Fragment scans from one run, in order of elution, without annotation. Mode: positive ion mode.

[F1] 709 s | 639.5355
productMz:283.262 | height:2
productMz:329.245 | height:3
productMz:333.280 | height:4
productMz:636.573 | height:41
productMz:637.443 | height:4
productMz:637.541 | height:100
productMz:639.536 | height:42

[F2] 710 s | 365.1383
productMz:90.977 | height:34
productMz:105.034 | height:2
productMz:158.966 | height:22
productMz:226.954 | height:10
productMz:243.102 | height:5
productMz:363.218 | height:5
productMz:365.139 | height:100

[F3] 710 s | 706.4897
productMz:158.965 | height:1
productMz:226.952 | height:2
productMz:365.139 | height:6
productMz:366.137 | height:1
productMz:380.249 | height:1
productMz:467.311 | height:1
productMz:496.343 | height:1
productMz:621.424 | height:1
productMz:686.807 | height:9
productMz:687.142 | height:10
productMz:687.477 | height:6
productMz:687.813 | height:2
productMz:688.143 | height:1
productMz:688.479 | height:1
productMz:703.561 | height:1
productMz:704.568 | height:1
productMz:706.488 | height:100

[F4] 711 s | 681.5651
productMz:317.176 | height:1
productMz:337.107 | height:11
productMz:338.110 | height:2
productMz:342.221 | height:1
productMz:365.138 | height:24
productMz:366.143 | height:6
productMz:367.225 | height:1
productMz:371.243 | height:1
productMz:380.250 | height:1
productMz:380.753 | height:1
productMz:409.270 | height:1
productMz:438.291 | height:1
productMz:438.783 | height:1
productMz:467.309 | height:1
productMz:496.333 | height:1
productMz:525.349 | height:1
productMz:554.376 | height:1
productMz:621.426 | height:1
productMz:666.208 | height:1
productMz:678.212 | height:1
productMz:678.465 | height:1
productMz:678.592 | height:3
productMz:679.459 | height:1
productMz:679.549 | height:2
productMz:681.567 | height:100

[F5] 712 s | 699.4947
productMz:117.091 | height:13
productMz:158.965 | height:34
productMz:226.953 | height:100
productMz:294.943 | height:12
productMz:309.282 | height:14
productMz:351.231 | height:13
productMz:362.931 | height:18
productMz:371.248 | height:11
productMz:380.246 | height:11
productMz:380.749 | height:10
productMz:385.229 | height:11
productMz:389.248 | height:18
productMz:409.269 | height:17
productMz:413.265 | height:16
productMz:430.914 | height:10
productMz:438.294 | height:31
productMz:447.291 | height:13
productMz:467.312 | height:31
productMz:496.333 | height:14
productMz:505.338 | height:16
productMz:525.355 | height:15
productMz:554.375 | height:12
productMz:621.422 | height:13
productMz:678.586 | height:14
productMz:679.468 | height:15
productMz:680.462 | height:24
productMz:680.724 | height:34
productMz:680.970 | height:33
productMz:681.215 | height:14
productMz:695.980 | height:19
productMz:696.142 | height:18
productMz:696.219 | height:10
productMz:696.474 | height:47
productMz:696.589 | height:14
productMz:696.812 | height:15
productMz:697.538 | height:43

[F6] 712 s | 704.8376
productMz:158.965 | height:22
productMz:226.953 | height:100
productMz:294.940 | height:7
productMz:362.928 | height:16
productMz:365.138 | height:77
productMz:366.142 | height:14
productMz:389.253 | height:7
productMz:409.272 | height:10
productMz:438.293 | height:17
productMz:447.293 | height:7
productMz:467.314 | height:8
productMz:496.336 | height:8
productMz:554.376 | height:8
productMz:563.381 | height:9
productMz:686.809 | height:43
productMz:687.140 | height:41
productMz:687.476 | height:21
productMz:701.540 | height:14
productMz:702.529 | height:8

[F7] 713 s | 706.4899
productMz:158.965 | height:1
productMz:226.954 | height:2
productMz:365.137 | height:3
productMz:366.140 | height:1
productMz:438.294 | height:1
productMz:686.807 | height:2
productMz:687.141 | height:2
productMz:687.474 | height:1
productMz:687.804 | height:1
productMz:703.559 | height:1
productMz:704.572 | height:1
productMz:706.489 | height:100

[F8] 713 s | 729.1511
productMz:226.954 | height:2
productMz:385.232 | height:3
productMz:705.815 | height:2
productMz:706.052 | height:2
productMz:706.154 | height:100
productMz:706.400 | height:3
productMz:706.487 | height:99
productMz:706.714 | height:2
productMz:706.822 | height:70
productMz:707.157 | height:38
productMz:707.494 | height:14
productMz:707.828 | height:5
productMz:710.248 | height:3
productMz:725.593 | height:93
productMz:725.742 | height:3
productMz:726.597 | height:75
productMz:727.456 | height:2
productMz:727.597 | height:21

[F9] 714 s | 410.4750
productMz:409.298 | height:3
productMz:410.427 | height:7
productMz:410.474 | height:100

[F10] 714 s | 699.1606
productMz:158.964 | height:15
productMz:175.135 | height:14
productMz:226.953 | height:100
productMz:359.226 | height:13
productMz:362.929 | height:11
productMz:380.254 | height:14
productMz:389.248 | height:16
productMz:409.266 | height:10
productMz:438.286 | height:22
productMz:438.796 | height:10
productMz:447.298 | height:12
productMz:467.313 | height:18
productMz:496.334 | height:21
productMz:496.831 | height:13
productMz:525.363 | height:15
productMz:554.373 | height:10
productMz:563.383 | height:12
productMz:621.424 | height:11
productMz:678.584 | height:20
productMz:679.462 | height:10
productMz:679.592 | height:12
productMz:680.471 | height:19
productMz:680.722 | height:31
productMz:680.975 | height:34
productMz:681.219 | height:25
productMz:695.483 | height:38
productMz:695.587 | height:10
productMz:695.732 | height:20
productMz:695.990 | height:15
productMz:696.235 | height:14
productMz:696.472 | height:19
productMz:696.569 | height:17
productMz:696.600 | height:16
productMz:696.726 | height:11
productMz:696.811 | height:11
productMz:697.543 | height:43

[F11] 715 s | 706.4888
productMz:226.952 | height:1
productMz:365.138 | height:2
productMz:438.288 | height:1
productMz:686.805 | height:1
productMz:687.142 | height:1
productMz:687.474 | height:1
productMz:703.580 | height:1
productMz:706.488 | height:100

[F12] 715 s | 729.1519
productMz:385.238 | height:2
productMz:706.153 | height:100
productMz:706.385 | height:3
productMz:706.490 | height:98
productMz:706.822 | height:75
productMz:707.158 | height:40
productMz:707.491 | height:13
productMz:707.828 | height:6
productMz:725.593 | height:69
productMz:726.509 | height:4
productMz:726.598 | height:57
productMz:727.598 | height:15

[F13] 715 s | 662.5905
productMz:90.977 | height:1
productMz:226.952 | height:2
productMz:309.284 | height:1
productMz:319.190 | height:4
productMz:320.196 | height:1
productMz:380.332 | height:4
productMz:381.334 | height:1
productMz:659.522 | height:4
productMz:660.521 | height:3
productMz:660.558 | height:3
productMz:662.590 | height:100

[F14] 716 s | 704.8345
productMz:158.966 | height:14
productMz:226.953 | height:100
productMz:309.282 | height:10
productMz:362.930 | height:16
productMz:365.139 | height:69
productMz:366.145 | height:12
productMz:409.270 | height:11
productMz:409.772 | height:10
productMz:438.291 | height:13
productMz:447.297 | height:14
productMz:467.313 | height:11
productMz:496.337 | height:13
productMz:525.351 | height:10
productMz:621.420 | height:12
productMz:679.462 | height:15
productMz:686.807 | height:13
productMz:687.142 | height:16
productMz:701.546 | height:17
productMz:701.593 | height:10
productMz:702.541 | height:14

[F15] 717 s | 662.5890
productMz:158.964 | height:1
productMz:226.952 | height:1
productMz:309.284 | height:1
productMz:319.156 | height:1
productMz:319.191 | height:6
productMz:320.193 | height:2
productMz:380.333 | height:3
productMz:381.339 | height:1
productMz:642.459 | height:1
productMz:659.526 | height:4
productMz:660.529 | height:5
productMz:662.590 | height:100

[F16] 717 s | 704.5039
productMz:158.965 | height:17
productMz:226.953 | height:100
productMz:362.927 | height:17
productMz:365.138 | height:50
productMz:366.141 | height:10
productMz:371.245 | height:10
productMz:380.248 | height:12
productMz:389.255 | height:14
productMz:393.298 | height:10
productMz:409.268 | height:10
productMz:438.289 | height:24
productMz:438.794 | height:11
productMz:447.292 | height:9
productMz:467.310 | height:18
productMz:496.333 | height:12
productMz:621.416 | height:12
productMz:679.466 | height:12
productMz:701.553 | height:16

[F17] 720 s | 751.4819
productMz:216.920 | height:3
productMz:226.948 | height:4
productMz:419.253 | height:7
productMz:703.404 | height:3
productMz:703.527 | height:40
productMz:704.531 | height:24
productMz:705.524 | height:3
productMz:706.053 | height:4
productMz:706.151 | height:73
productMz:706.388 | height:4
productMz:706.488 | height:100
productMz:706.651 | height:4
productMz:706.822 | height:77
productMz:707.159 | height:33
productMz:707.489 | height:17
productMz:707.823 | height:3
productMz:708.158 | height:3
productMz:725.163 | height:5
productMz:725.500 | height:6
productMz:725.828 | height:7
productMz:726.181 | height:6
productMz:736.496 | height:8
productMz:747.735 | height:3
productMz:748.496 | height:5
productMz:748.595 | height:7
productMz:748.641 | height:8
productMz:749.180 | height:3
productMz:749.505 | height:26
productMz:749.581 | height:9
productMz:749.643 | height:8
productMz:749.845 | height:36
productMz:749.964 | height:4

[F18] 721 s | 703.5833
productMz:158.965 | height:8
productMz:226.953 | height:37
productMz:362.928 | height:5
productMz:365.136 | height:13
productMz:380.246 | height:5
productMz:389.249 | height:5
productMz:393.299 | height:23
productMz:394.301 | height:5
productMz:409.270 | height:10
productMz:409.776 | height:4
productMz:438.289 | height:7
productMz:447.291 | height:7
productMz:467.309 | height:6
productMz:467.813 | height:4
productMz:496.328 | height:6
productMz:505.338 | height:4
productMz:525.355 | height:7
productMz:525.859 | height:5
productMz:615.535 | height:16
productMz:616.535 | height:5
productMz:621.418 | height:5
productMz:679.466 | height:4
productMz:700.477 | height:5
productMz:701.560 | height:8
productMz:703.587 | height:100

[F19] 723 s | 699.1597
productMz:117.091 | height:10
productMz:158.964 | height:32
productMz:186.124 | height:11
productMz:226.952 | height:100
productMz:351.232 | height:15
productMz:362.931 | height:11
productMz:380.245 | height:12
productMz:380.750 | height:10
productMz:387.251 | height:11
productMz:389.251 | height:21
productMz:393.301 | height:43
productMz:409.269 | height:36
productMz:409.771 | height:12
productMz:438.292 | height:31
productMz:438.793 | height:13
productMz:447.299 | height:17
productMz:467.310 | height:27
productMz:467.814 | height:11
productMz:496.332 | height:21
productMz:496.835 | height:11
productMz:505.339 | height:15
productMz:525.356 | height:20
productMz:615.531 | height:36
productMz:678.592 | height:18
productMz:679.468 | height:11
productMz:679.587 | height:10
productMz:680.467 | height:24
productMz:680.724 | height:29
productMz:680.969 | height:14
productMz:681.222 | height:12
productMz:695.474 | height:27
productMz:695.583 | height:25
productMz:695.729 | height:23
productMz:695.984 | height:17
productMz:696.586 | height:32
productMz:697.542 | height:28

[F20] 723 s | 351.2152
productMz:90.977 | height:4
productMz:158.970 | height:6
productMz:333.199 | height:5
productMz:349.193 | height:23
productMz:351.214 | height:100

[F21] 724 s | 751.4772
productMz:226.950 | height:9
productMz:401.225 | height:3
productMz:419.258 | height:4
productMz:420.250 | height:5
productMz:681.554 | height:4
productMz:703.525 | height:81
productMz:704.532 | height:36
productMz:705.525 | height:7
productMz:706.152 | height:100
productMz:706.377 | height:4
productMz:706.488 | height:98
productMz:706.742 | height:4
productMz:706.822 | height:86
productMz:707.158 | height:41
productMz:707.487 | height:16
productMz:707.823 | height:8
productMz:713.878 | height:4
productMz:725.155 | height:6
productMz:725.494 | height:22
productMz:725.836 | height:18
productMz:726.173 | height:14
productMz:726.499 | height:5
productMz:736.010 | height:4
productMz:736.249 | height:5
productMz:736.495 | height:5
productMz:747.753 | height:6
productMz:748.259 | height:4
productMz:748.540 | height:5
productMz:748.620 | height:9
productMz:749.503 | height:19
productMz:749.618 | height:8
productMz:749.838 | height:30
productMz:749.915 | height:4

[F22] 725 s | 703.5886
productMz:158.964 | height:17
productMz:226.953 | height:70
productMz:294.943 | height:7
productMz:362.929 | height:9
productMz:365.138 | height:20
productMz:380.249 | height:6
productMz:389.252 | height:9
productMz:393.298 | height:26
productMz:394.306 | height:7
productMz:409.269 | height:11
productMz:438.289 | height:11
productMz:447.291 | height:8
productMz:467.313 | height:7
productMz:496.331 | height:10
productMz:505.335 | height:6
productMz:525.350 | height:7
productMz:563.379 | height:6
productMz:615.534 | height:19
productMz:616.527 | height:6
productMz:621.418 | height:9
productMz:700.478 | height:7
productMz:700.555 | height:7
productMz:700.813 | height:7
productMz:701.474 | height:7
productMz:701.571 | height:9
productMz:703.586 | height:100

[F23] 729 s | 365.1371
productMz:90.977 | height:100
productMz:158.965 | height:55
productMz:184.891 | height:4
productMz:226.954 | height:17
productMz:365.137 | height:49

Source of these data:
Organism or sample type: Homo sapiens
Acquired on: impact
Sample: extract: methanol-water (1:1); clinical group: type 1 diabetes; material: feces; method: C18 reverse phase, positive ESI, Bruker Maxis Impact
Dataset: SEED Grants - - Fecal
MassIVE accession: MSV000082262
